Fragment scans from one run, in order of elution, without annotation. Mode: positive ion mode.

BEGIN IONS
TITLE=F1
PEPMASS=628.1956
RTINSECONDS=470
73.0151 7
149.0245 11
223.0471 73
224.0468 11
225.0265 30
227.0227 6
266.9880 14
281.0387 22
284.9969 66
285.9959 20
286.9960 10
297.0701 7
299.0499 50
300.0511 12
301.0499 10
341.0060 15
355.0607 100
356.0605 45
357.0567 16
358.0564 6
359.0201 30
360.0198 11
361.0199 9
371.0937 25
372.0914 9
373.0762 11
429.0877 9
625.0421 11
END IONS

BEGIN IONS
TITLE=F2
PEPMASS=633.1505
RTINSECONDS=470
73.0157 1
184.8702 1
223.0460 1
225.0284 1
226.8637 1
284.8009 1
286.9951 1
287.9978 1
300.0529 1
301.0428 1
355.0549 1
357.0700 1
361.0205 1
633.1503 100
END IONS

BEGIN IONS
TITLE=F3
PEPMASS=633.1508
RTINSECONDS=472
90.9508 2
140.0455 2
184.8698 3
185.8699 2
200.8456 2
224.0446 1
226.8614 3
245.0384 1
284.8070 1
298.2563 2
354.2834 1
355.0588 1
633.1490 100
END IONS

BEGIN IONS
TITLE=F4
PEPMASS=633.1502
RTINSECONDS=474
158.9407 4
162.8831 2
184.8719 7
185.8728 2
223.0485 3
244.8307 2
284.7999 3
300.0542 3
355.0600 2
357.0617 4
358.0578 3
633.1517 100
END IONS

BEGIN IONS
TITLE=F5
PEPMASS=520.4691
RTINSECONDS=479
60.0143 7
81.0397 8
95.0555 7
135.0986 5
147.0943 8
163.1265 5
184.8682 23
224.8700 6
252.8584 7
262.2423 16
263.2251 7
263.2498 6
264.2529 5
265.2569 6
266.2336 25
268.2450 6
280.2509 77
281.2578 8
282.2677 41
283.2703 14
298.2611 100
299.2695 12
300.2757 33
301.2730 5
346.7756 5
348.7760 5
484.4520 6
520.4709 38
END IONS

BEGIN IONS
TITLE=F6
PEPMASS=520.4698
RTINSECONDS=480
95.0561 6
100.0478 7
119.0674 6
147.0926 6
154.0995 5
184.8670 7
236.2157 5
250.2356 6
252.2553 7
262.2404 22
263.2346 7
264.2178 20
266.2352 34
268.2521 6
270.2622 6
280.2492 50
281.2555 18
282.2649 48
283.2707 13
298.2611 100
299.2630 32
300.2778 45
301.2807 7
502.4833 6
517.3705 7
520.4670 57
END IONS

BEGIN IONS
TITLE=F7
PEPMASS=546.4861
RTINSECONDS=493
95.0566 9
109.0732 8
137.1120 5
163.1255 6
184.8694 26
238.2028 6
246.2143 6
250.2384 18
252.2303 7
262.2399 11
263.2361 6
267.1069 6
268.2502 7
280.2515 100
281.2523 14
282.8096 6
284.8041 8
292.2513 50
293.2532 8
294.2570 6
298.2641 76
299.2638 35
362.8423 7
528.4805 7
529.4883 5
543.4494 7
546.4843 55
END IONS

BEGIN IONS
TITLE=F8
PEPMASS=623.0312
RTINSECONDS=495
289.9274 4
331.9439 10
351.9521 6
353.9456 4
391.9694 4
393.9627 21
413.9696 13
415.9671 11
455.9809 14
457.9760 6
475.9901 17
477.9852 29
540.0036 82
541.0070 9
558.0148 29
623.0318 100
END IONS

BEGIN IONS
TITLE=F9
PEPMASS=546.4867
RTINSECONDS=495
95.0573 5
107.0587 4
109.0747 6
119.0619 5
121.0763 7
133.0762 7
151.1249 4
158.9415 4
184.8694 15
226.8621 7
245.2108 6
248.2158 4
250.2377 6
251.2176 4
262.2426 10
280.2503 91
281.2550 14
282.2582 5
284.8000 8
292.2519 40
293.2553 11
294.2615 5
298.2619 100
299.2651 13
300.2702 4
529.4831 6
544.4711 5
546.4852 42
END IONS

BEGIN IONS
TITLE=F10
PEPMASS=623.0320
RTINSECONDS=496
289.9306 5
290.9176 4
291.9259 4
329.9482 4
331.9443 12
333.9404 4
351.9510 8
353.9473 4
393.9637 21
413.9716 12
415.9665 12
455.9841 18
457.9782 6
475.9899 20
477.9859 32
478.9855 5
540.0043 87
541.0074 9
558.0156 30
623.0324 100
END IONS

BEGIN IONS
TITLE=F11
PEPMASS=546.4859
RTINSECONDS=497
91.0237 4
95.0561 5
97.0729 4
109.0740 4
110.0863 3
121.0746 7
135.0911 8
184.8690 11
242.8311 4
245.2091 6
250.2368 18
251.2330 5
252.2507 4
252.8622 4
262.2433 8
263.2298 3
268.2484 10
280.2509 67
281.2560 19
282.2550 4
292.2514 46
294.8545 4
298.2628 100
299.2660 28
300.2752 6
528.4792 11
529.4885 4
546.4851 52
END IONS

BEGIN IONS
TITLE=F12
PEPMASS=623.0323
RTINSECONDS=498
289.9300 6
291.9257 4
329.9478 4
331.9442 9
333.9403 4
351.9495 8
353.9459 4
391.9697 4
393.9635 18
413.9700 11
415.9648 12
455.9821 13
457.9797 7
475.9889 20
477.9852 33
478.9853 5
540.0050 90
541.0078 9
558.0146 26
559.0178 4
623.0318 100
END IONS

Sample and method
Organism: Cyanobacteria
Mass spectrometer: maXis
Preparation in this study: Extracts and SPE fractions; UltiMate 3000 UPLC, Kinetex 1.7 um C18 column (50x2.1 mm), maXis Impact HD Q-TOF with ESI, Bruker.
Method: C18 reversed phase, ESI, maXis Q-TOF
Title: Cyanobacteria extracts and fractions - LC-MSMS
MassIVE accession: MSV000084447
